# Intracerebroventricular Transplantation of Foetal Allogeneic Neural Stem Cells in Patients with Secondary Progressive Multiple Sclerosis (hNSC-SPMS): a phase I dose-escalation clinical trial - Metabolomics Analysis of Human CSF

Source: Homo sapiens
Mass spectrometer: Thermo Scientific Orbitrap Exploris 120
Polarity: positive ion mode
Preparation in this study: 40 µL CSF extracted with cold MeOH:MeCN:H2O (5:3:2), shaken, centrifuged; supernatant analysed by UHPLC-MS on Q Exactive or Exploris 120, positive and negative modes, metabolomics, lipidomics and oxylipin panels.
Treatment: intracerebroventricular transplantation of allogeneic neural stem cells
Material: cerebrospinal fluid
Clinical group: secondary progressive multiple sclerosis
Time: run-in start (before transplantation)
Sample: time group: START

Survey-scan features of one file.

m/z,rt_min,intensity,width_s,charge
151.075,1.91,5.4e4,8,-
175.980,1.91,5.4e4,6,-
123.055,1.91,5.0e4,6,-
199.097,1.91,5.0e4,2,-
100.040,1.91,4.9e4,3,-
325.163,1.91,4.8e4,4,-
175.034,1.91,3.9e5,3,-
441.246,1.91,3.3e5,2,-
445.277,1.91,1.2e5,2,-
285.204,1.91,8.8e4,2,-
135.117,1.91,7.7e4,1,-
73.532,1.91,7.3e4,3,-
116.524,1.91,6.9e4,8,-
187.126,1.91,6.7e4,7,-
311.009,1.91,6.5e4,2,-
153.091,1.91,6.1e4,9,-
311.147,1.91,5.9e4,2,-
251.201,1.91,5.5e4,15,-
449.294,1.91,5.1e4,1,-
285.131,1.91,4.9e4,1,-
165.091,1.91,4.3e4,1,-
213.148,1.92,6.1e4,3,-
174.029,1.92,5.1e4,3,-
338.342,1.92,4.8e4,5,-
194.118,1.92,4.8e4,2,-
309.131,1.92,4.5e4,3,-
628.195,1.92,5.7e5,3,1
554.176,1.92,3.8e5,6,1
269.136,1.92,1.8e5,1,-
169.503,1.93,4.6e5,1,-
171.014,1.93,3.1e5,1,-
153.055,1.93,2.8e5,1,-
194.030,1.93,2.7e5,1,-
367.209,1.93,2.3e5,2,-
291.195,1.93,1.1e5,2,-
423.296,1.93,6.3e4,1,-
197.000,1.93,6.2e4,1,-
225.060,1.93,5.8e4,10,-
196.017,1.93,5.6e4,10,-
277.105,1.93,5.0e4,2,-
159.113,1.93,4.6e4,5,-
118.528,1.93,7.5e5,60,-
267.157,1.93,2.7e5,2,-
127.112,1.93,1.5e5,2,-
225.043,1.93,1.3e5,2,-
287.017,1.93,1.2e5,1,-
145.122,1.93,9.2e4,4,-
353.157,1.93,7.0e4,3,-
128.107,1.93,5.4e4,3,-
223.094,1.93,5.2e4,2,-
117.530,1.93,5.0e4,3,-
227.128,1.93,4.8e4,7,-
213.983,1.93,4.8e4,5,-
223.988,1.93,4.2e5,19,-
110.521,1.93,4.1e5,12,-
111.522,1.93,3.7e5,13,-
345.227,1.93,3.4e5,1,-
131.534,1.93,3.3e5,12,-
199.169,1.93,2.0e5,2,-
186.981,1.93,1.9e5,9,-
283.030,1.93,1.5e5,2,-
239.162,1.93,1.4e5,2,-
132.531,1.93,1.3e5,14,-
207.018,1.93,1.3e5,11,-
209.946,1.93,9.2e4,2,-
227.164,1.93,7.2e4,3,-
185.983,1.93,6.9e4,4,-
649.125,1.93,6.0e4,2,-
354.932,1.93,5.5e4,6,-
300.261,1.93,4.8e4,9,-
188.000,1.93,4.5e4,4,-
139.041,1.93,4.3e4,2,-
140.107,1.94,5.6e5,1,-
90.977,1.94,5.4e5,1,-
172.956,1.94,5.2e5,10,-
169.035,1.94,5.1e5,1,-
633.151,1.94,4.3e5,12,1
180.990,1.94,3.9e5,1,-
302.020,1.94,3.3e5,1,-
192.051,1.94,3.1e5,1,-
151.024,1.94,2.6e5,1,-
139.988,1.94,2.4e5,8,-
207.087,1.94,2.4e5,1,-
113.017,1.94,2.2e5,11,-
135.003,1.94,2.0e5,1,-
279.120,1.94,1.6e5,2,-
181.988,1.94,1.6e5,1,-
139.963,1.94,1.5e5,2,-
138.995,1.94,1.5e5,1,-
183.986,1.94,1.4e5,1,-
201.991,1.94,1.3e5,2,-
174.040,1.94,1.3e5,1,-
341.034,1.94,9.8e4,2,-
200.000,1.94,8.3e4,2,-
140.962,1.94,7.8e4,3,-
200.996,1.94,6.5e4,5,-
328.915,1.94,6.3e4,2,-
131.930,1.94,6.1e4,4,-
174.957,1.94,6.1e4,2,-
209.013,1.94,4.9e4,6,-
120.026,1.94,4.8e4,3,-
104.071,1.94,4.5e4,6,-
170.961,1.94,4.3e4,4,-
150.044,1.94,5.8e5,1,-
166.112,1.94,3.2e5,1,-
110.519,1.94,2.5e5,11,-
171.101,1.94,6.8e4,5,-
340.285,1.94,6.0e4,14,-
151.112,1.94,4.9e4,2,-
184.001,1.94,4.6e4,2,-
121.966,1.95,7.2e5,18,-
331.209,1.95,1.6e5,1,-
112.520,1.95,1.4e5,5,-
251.125,1.95,7.4e4,6,-
708.170,1.95,6.7e4,9,-
211.133,1.95,6.0e4,7,-
519.139,1.95,3.1e5,19,-
107.071,1.95,1.8e5,2,-
295.227,1.95,1.7e5,2,-
89.060,1.95,1.1e5,1,-
119.523,1.95,9.2e4,10,-
197.117,1.95,7.8e4,2,-
247.227,1.95,7.3e4,1,-
207.099,1.95,6.9e4,3,-
152.107,1.95,6.7e4,2,-
153.993,1.95,6.4e4,11,-
101.096,1.95,6.0e4,3,-
109.522,1.96,4.2e5,15,-
130.533,1.96,3.9e5,15,-
626.354,1.96,2.1e5,1,-
68.993,1.96,1.9e5,7,-
345.227,1.96,1.8e5,1,-
269.139,1.96,1.0e5,6,-
293.136,1.96,6.0e4,4,-
709.168,1.96,5.3e4,6,-
177.127,1.96,7.4e5,1,-
520.340,1.96,1.2e5,2,-
741.196,1.96,6.6e4,20,-
215.128,1.96,5.6e4,2,-
165.991,1.96,5.4e4,9,-
303.058,1.96,5.3e4,6,-
426.218,1.97,4.3e5,22,-
367.209,1.97,3.9e5,1,-
207.159,1.97,2.8e5,1,-
327.217,1.97,2.3e5,1,-
119.014,1.97,2.0e5,15,-
283.152,1.97,1.1e5,1,-
561.128,1.97,1.0e5,15,1
115.076,1.97,9.9e4,1,-
211.169,1.97,8.7e4,1,-
223.130,1.97,8.2e4,2,-
267.120,1.97,7.2e4,2,-
337.162,1.97,5.4e4,6,-
291.194,1.97,5.2e4,4,-
183.021,1.97,4.6e4,3,-
251.162,1.97,3.2e5,1,-
234.132,1.97,5.3e4,9,-
480.157,1.97,4.9e4,7,-
111.081,1.97,4.8e4,2,-
99.512,1.98,7.2e5,2,-
147.984,1.98,3.0e5,17,-
73.047,1.98,2.5e5,1,-
91.058,1.98,2.3e5,1,-
131.089,1.98,1.0e5,1,-
309.204,1.98,8.4e4,7,-
270.215,1.98,4.7e4,12,-
279.157,1.98,4.7e4,6,-
610.185,1.98,4.6e4,5,-
115.073,1.98,5.1e5,1,-
123.964,1.98,4.2e5,18,-
233.078,1.98,3.1e5,1,-
179.064,1.98,1.9e5,1,-
702.214,1.98,1.2e5,7,1
249.110,1.98,8.1e4,4,-
268.063,1.98,7.4e4,1,-
408.759,1.98,7.4e4,10,-
335.147,1.98,4.3e4,5,-
183.078,1.98,3.7e5,1,-
630.192,1.98,1.6e5,11,-
139.075,1.98,1.1e5,2,-
217.081,1.98,9.0e4,1,-
307.152,1.98,8.2e4,5,-
129.128,1.98,7.7e4,1,-
153.127,1.98,6.5e4,6,-
163.991,1.98,6.1e4,12,-
213.185,1.98,5.6e4,5,-
363.178,1.98,5.5e4,2,-
230.248,1.99,3.4e5,1,-
376.202,1.99,3.0e5,1,-
433.298,1.99,1.5e5,12,-
205.017,1.99,1.4e5,11,-
147.977,1.99,5.7e4,12,-
183.138,1.99,5.3e4,12,-
241.143,1.99,4.6e4,6,-
413.266,1.99,2.5e5,7,1
520.139,1.99,1.4e5,18,-
434.306,1.99,1.3e5,8,-
99.081,1.99,1.2e5,1,-
383.204,1.99,9.0e4,16,-
171.101,1.99,6.6e4,3,-
419.766,1.99,6.3e4,2,-
197.154,1.99,6.1e4,5,-
325.162,1.99,5.9e4,1,-
305.136,1.99,5.3e4,4,-
309.167,1.99,4.3e4,9,-
508.857,1.99,4.3e4,4,-
161.096,2.00,4.4e5,1,-
222.146,2.00,8.2e4,1,-
295.151,2.00,7.8e4,3,-
389.251,2.00,7.7e4,1,-
179.106,2.00,7.3e4,3,-
323.147,2.00,6.4e4,6,-
200.165,2.00,5.0e4,1,-
147.076,2.00,4.8e4,5,-
244.191,2.00,6.3e5,1,1
369.264,2.00,1.8e5,2,-
544.346,2.00,1.7e5,2,-
105.954,2.00,1.5e5,16,-
539.145,2.00,1.1e5,6,-
182.962,2.00,4.6e4,2,-
157.086,2.00,4.3e4,3,-
226.180,2.01,6.1e5,1,-
361.080,2.01,4.7e5,1,-
151.123,2.01,4.1e5,1,-
266.173,2.01,3.9e5,1,-
115.077,2.01,2.0e5,3,-
250.619,2.01,1.3e5,2,-
543.100,2.01,1.3e5,8,1
229.143,2.01,6.2e4,2,-
267.196,2.01,4.7e4,2,-
300.290,2.01,3.8e5,1,-
422.311,2.01,2.6e5,1,-
145.979,2.01,1.2e5,17,-
420.290,2.01,9.5e4,12,2
443.241,2.01,8.9e4,1,-
221.115,2.01,6.2e4,4,-
108.023,2.01,5.6e4,5,-
87.081,2.01,4.8e4,2,-
536.166,2.01,4.7e4,4,-
538.145,2.02,3.1e5,7,-
103.956,2.02,3.0e5,18,-
777.233,2.02,2.0e5,11,-
521.118,2.02,1.5e5,8,1
434.808,2.02,8.4e4,7,-
540.142,2.02,7.0e4,7,-
354.932,2.02,5.2e4,3,-
758.626,2.02,4.3e4,9,-
778.231,2.02,1.6e5,11,-
297.167,2.02,1.6e5,2,-
137.107,2.02,9.8e4,2,-
491.051,2.02,7.6e4,2,-
400.338,2.02,5.9e4,6,-
311.220,2.02,5.9e4,11,-
385.333,2.02,4.9e4,6,-
181.122,2.02,4.6e4,7,-
187.134,2.02,4.4e4,4,-
420.764,2.02,5.9e5,11,2
145.076,2.02,4.0e5,1,-
786.656,2.02,1.5e5,12,-
245.211,2.02,7.5e4,5,-
311.147,2.02,6.1e4,4,-
480.157,2.02,5.6e4,12,-
185.154,2.02,5.6e4,2,-
407.756,2.03,4.7e5,10,-
161.081,2.03,3.5e5,1,-
391.284,2.03,2.7e5,8,1
703.576,2.03,1.8e5,11,-
433.772,2.03,1.2e5,14,-
453.189,2.03,5.7e4,2,-
155.070,2.03,4.6e4,4,-
130.522,2.03,1.7e5,14,-
199.130,2.03,1.5e5,1,-
263.125,2.03,1.2e5,2,-
355.132,2.03,7.5e4,1,-
523.116,2.03,4.4e4,5,-
230.248,2.04,1.7e5,1,-
267.193,2.04,1.2e5,3,-
321.167,2.04,7.5e4,3,-
258.170,2.04,5.9e4,1,-
339.142,2.04,5.4e4,1,-
425.774,2.04,4.6e4,5,-
131.035,2.04,4.3e4,2,-
227.201,2.04,2.9e5,1,-
408.257,2.04,2.3e5,12,-
351.214,2.04,6.4e4,9,-
151.112,2.04,5.7e4,2,-
146.081,2.04,4.8e4,8,-
187.126,2.04,4.7e4,11,-
283.190,2.04,4.5e4,13,-
415.052,2.05,6.0e5,2,1
357.049,2.05,2.5e5,2,1
384.325,2.05,2.1e5,6,-
407.346,2.05,2.1e5,7,-
338.267,2.05,1.3e5,2,-
265.141,2.05,1.1e5,2,-
421.766,2.05,9.6e4,6,-
215.164,2.05,8.1e4,1,-
787.667,2.05,7.2e4,6,-
815.692,2.05,7.1e4,11,-
704.579,2.05,7.0e4,11,-
294.866,2.05,6.4e4,8,-
197.154,2.05,6.2e4,3,-
237.146,2.05,5.7e4,5,-
359.029,2.05,4.6e4,2,-
99.014,2.05,3.0e5,1,-
213.142,2.05,2.2e5,9,-
311.183,2.05,1.6e5,2,-
236.162,2.05,1.1e5,1,-
397.325,2.05,9.1e4,10,-
243.159,2.05,8.0e4,2,-
447.293,2.05,7.9e4,1,-
433.799,2.05,7.7e4,9,-
214.180,2.05,7.2e4,1,-
434.273,2.05,6.6e4,9,-
337.235,2.05,5.4e4,6,-
184.073,2.05,4.3e4,6,-
209.154,2.06,5.4e5,1,-
113.071,2.06,3.1e5,2,-
83.060,2.06,2.3e5,15,-
496.340,2.06,8.1e4,2,-
249.146,2.06,4.8e4,4,-
186.131,2.06,3.7e5,9,-
375.212,2.06,3.5e5,2,-
776.233,2.06,3.1e5,11,-
398.341,2.06,2.3e5,7,-
690.159,2.06,1.5e5,6,-
234.114,2.06,1.3e5,1,-
287.222,2.06,9.7e4,1,-
757.622,2.06,9.1e4,11,-
426.194,2.06,8.4e4,1,-
251.162,2.06,6.0e4,4,-
391.834,2.06,4.4e4,3,-
349.199,2.06,4.3e4,6,-
228.269,2.07,4.0e5,2,1
213.600,2.07,3.9e5,2,2
443.199,2.07,8.3e4,1,-
125.096,2.07,7.2e4,2,-
371.819,2.07,4.5e4,5,-
313.237,2.07,8.0e5,2,1
302.305,2.07,5.0e5,1,1
387.274,2.07,3.9e5,2,1
277.128,2.07,2.6e5,1,-
124.087,2.07,1.6e5,2,-
277.216,2.07,1.1e5,2,-
544.346,2.07,1.1e5,1,-
235.130,2.07,1.1e5,2,-
385.167,2.07,9.1e4,1,-
185.117,2.07,7.8e4,2,-
511.187,2.07,6.5e4,1,-
195.138,2.07,6.0e4,12,-
411.189,2.07,5.3e4,1,-
291.193,2.07,4.4e4,3,-
206.513,2.07,7.0e5,1,2
339.054,2.07,7.0e5,1,-
258.279,2.07,3.9e5,1,-
361.036,2.07,3.3e5,1,-
227.026,2.07,2.1e5,1,-
318.300,2.07,1.6e5,1,-
407.042,2.07,1.3e5,1,-
340.053,2.07,1.2e5,1,-
370.992,2.07,1.2e5,1,-
341.051,2.07,1.2e5,1,-
322.078,2.07,1.1e5,2,-
397.835,2.07,1.0e5,6,-
207.511,2.07,1.0e5,1,-
281.051,2.07,9.7e4,1,-
451.230,2.07,8.2e4,2,-
412.018,2.07,8.1e4,1,-
758.571,2.07,7.8e4,13,-
369.264,2.07,7.5e4,1,-
806.570,2.07,6.4e4,12,-
438.979,2.07,6.1e4,1,-
300.061,2.07,5.7e4,2,-
307.188,2.07,5.6e4,5,-
112.520,2.07,5.6e4,3,-
99.014,2.08,2.4e5,2,-
398.842,2.08,1.5e5,6,-
343.286,2.08,1.2e5,8,-
256.300,2.08,1.2e5,1,-
771.610,2.08,8.3e4,11,-
393.832,2.08,6.5e4,6,-
316.285,2.08,5.4e4,2,-
775.605,2.08,4.8e4,9,-
355.278,2.08,4.3e4,6,-
199.169,2.08,1.2e5,1,-
391.333,2.08,7.2e4,7,-
293.172,2.08,6.8e4,8,-
161.081,2.09,2.1e5,2,-
158.964,2.09,1.9e5,6,-
384.827,2.09,9.7e4,7,-
691.159,2.09,7.3e4,6,-
800.673,2.09,5.2e4,10,-
810.091,2.09,5.0e4,5,-
291.157,2.09,4.6e4,6,-
688.162,2.09,3.4e5,6,1
393.330,2.09,1.2e5,7,-
211.133,2.09,8.5e4,4,-
772.622,2.09,8.3e4,13,-
214.253,2.09,7.7e4,1,-
335.219,2.09,6.7e4,12,-
